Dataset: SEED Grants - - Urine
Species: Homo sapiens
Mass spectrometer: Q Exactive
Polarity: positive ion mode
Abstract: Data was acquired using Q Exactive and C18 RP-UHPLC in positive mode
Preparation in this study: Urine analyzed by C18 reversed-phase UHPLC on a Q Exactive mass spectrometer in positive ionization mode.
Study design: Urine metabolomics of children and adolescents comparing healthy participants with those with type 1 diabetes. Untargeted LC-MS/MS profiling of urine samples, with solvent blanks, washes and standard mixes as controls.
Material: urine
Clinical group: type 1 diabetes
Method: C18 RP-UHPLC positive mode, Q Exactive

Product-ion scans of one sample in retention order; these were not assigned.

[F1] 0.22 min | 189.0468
        Mass    abundance
     101.020          5.7
     118.046          7.0
     119.030         35.3
     129.014          9.3
     137.041         17.0
     147.025        100.0
     148.026          7.1
     161.052         20.7
     165.036         23.2
     179.062         10.1

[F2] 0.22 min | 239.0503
        Mass    abundance
      70.065          6.4
      84.960          5.9
     118.046          5.7
     119.030          4.8
     136.996         16.8
     143.041          6.8
     155.007         18.8
     161.052        100.0
     162.053          6.9
     179.018         41.1
     179.062         53.0
     192.984          5.3
     197.029         51.2
     234.961          4.5

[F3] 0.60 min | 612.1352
        Mass    abundance
      70.065          5.4
     151.037        100.0
     152.032         38.8
     199.021         10.9
     308.055          9.4
     327.068         72.7
     328.071          4.7

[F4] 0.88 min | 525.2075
        Mass    abundance
     146.060         19.2
     188.071        100.0
     189.074          5.8
     205.097         28.1

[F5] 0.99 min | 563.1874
        Mass    abundance
     146.060         21.3
     188.070        100.0
     189.074          5.9
     205.097         22.3

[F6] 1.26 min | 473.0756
        Mass    abundance
     105.033         11.7
     118.065         51.0
     182.973          4.5
     208.006         45.2
     225.032         18.5
     226.016         12.0
     250.027         16.1
     268.041          5.9
     325.063        100.0
     326.065          7.6
     328.050          7.7
     341.058          4.9
     343.074         20.6
     413.042          5.8

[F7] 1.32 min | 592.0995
        Mass    abundance
     105.034         13.7
     118.065         55.2
     190.050         13.6
     208.006         29.9
     226.016          6.6
     310.040         12.9
     325.063        100.0
     326.067          7.2
     327.042          7.6
     328.050         33.3
     329.053         10.8
     340.050         13.1
     341.055          8.8
     343.074         17.8

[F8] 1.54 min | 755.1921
        Mass    abundance
     116.002          4.7
     160.028          7.8
     192.033          5.8
     206.049         10.3
     259.075        100.0
     260.056          5.4
     277.085         61.6
     321.075         10.7
     344.128         13.5
     491.077          4.5
     567.176         13.7

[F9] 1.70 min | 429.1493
        Mass    abundance
      61.040         38.5
     107.049          6.5
     133.065         96.6
     146.060          5.1
     175.075          6.4
     192.065          4.7
     193.086        100.0
     194.089          5.3

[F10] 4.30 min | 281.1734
        Mass    abundance
      81.070         36.0
      93.070         25.5
      95.086         31.6
     107.085         26.4
     109.101         19.5
     119.085         28.2
     121.101         28.8
     133.101         33.4
     199.148         20.9
     217.159         32.3
     235.169         52.1
     245.153         23.5
     263.164         68.5
     281.172        100.0

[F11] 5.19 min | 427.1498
        Mass    abundance
     114.066          8.9
     133.065         15.1
     263.094         10.6
     281.105        100.0
     299.116         61.4
     323.127         27.0
     341.141          4.0
     343.106         11.1
     347.077          4.0
     367.117         16.0

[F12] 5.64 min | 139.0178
        Mass    abundance
      56.965        100.0
      61.040         25.4
      72.937          9.5
      89.964          6.2
      97.992          5.6
     110.060          4.8
     113.964         41.4
     116.972         14.8
     116.997          6.2
     121.040         32.3
     122.060          8.8
     131.974         30.1
     132.969         11.5
     135.008         10.1

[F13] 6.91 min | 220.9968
        Mass    abundance
      89.964          7.0
      90.055          6.1
     105.034        100.0
     131.985          5.2
     132.969         10.7
     135.008          5.8
     149.996          8.1
     155.933          6.1
     156.970         17.1
     160.964          5.6
     178.975          4.8
     180.066          6.5
     181.072          9.2
     194.093          5.1

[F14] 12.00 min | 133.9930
        Mass    abundance
      60.958         16.0
      61.040         18.9
      70.004         18.0
      78.011         14.8
      79.009         61.6
      88.015         25.6
      89.002         32.9
      90.001        100.0
      91.001         28.1
      98.007         27.9
      99.006         66.2
     100.006         21.8
     101.011         16.1
     119.957         24.4

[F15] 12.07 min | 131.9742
        Mass    abundance
      56.965         20.9
      61.040         16.2
      68.008         39.7
      72.937         13.6
      77.013         87.9
      86.018         11.0
      87.004         20.9
      88.004        100.0
      89.002         41.2
      97.009         27.5
      98.007         12.0
     113.964         19.3
     115.964         21.3
     131.974          9.8

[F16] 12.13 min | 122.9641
        Mass    abundance
      56.965         34.8
      70.013         14.0
      79.018        100.0
      88.023         54.6

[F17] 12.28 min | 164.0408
        Mass    abundance
      61.040          9.1
      84.960         45.7
     102.970          9.5
     113.964         11.3
     116.997         10.6
     118.968         10.6
     119.975          9.3
     132.969          7.2
     135.008         19.7
     139.029          8.9
     139.982          9.5
     140.972          7.8
     141.025        100.0
     164.041         40.7
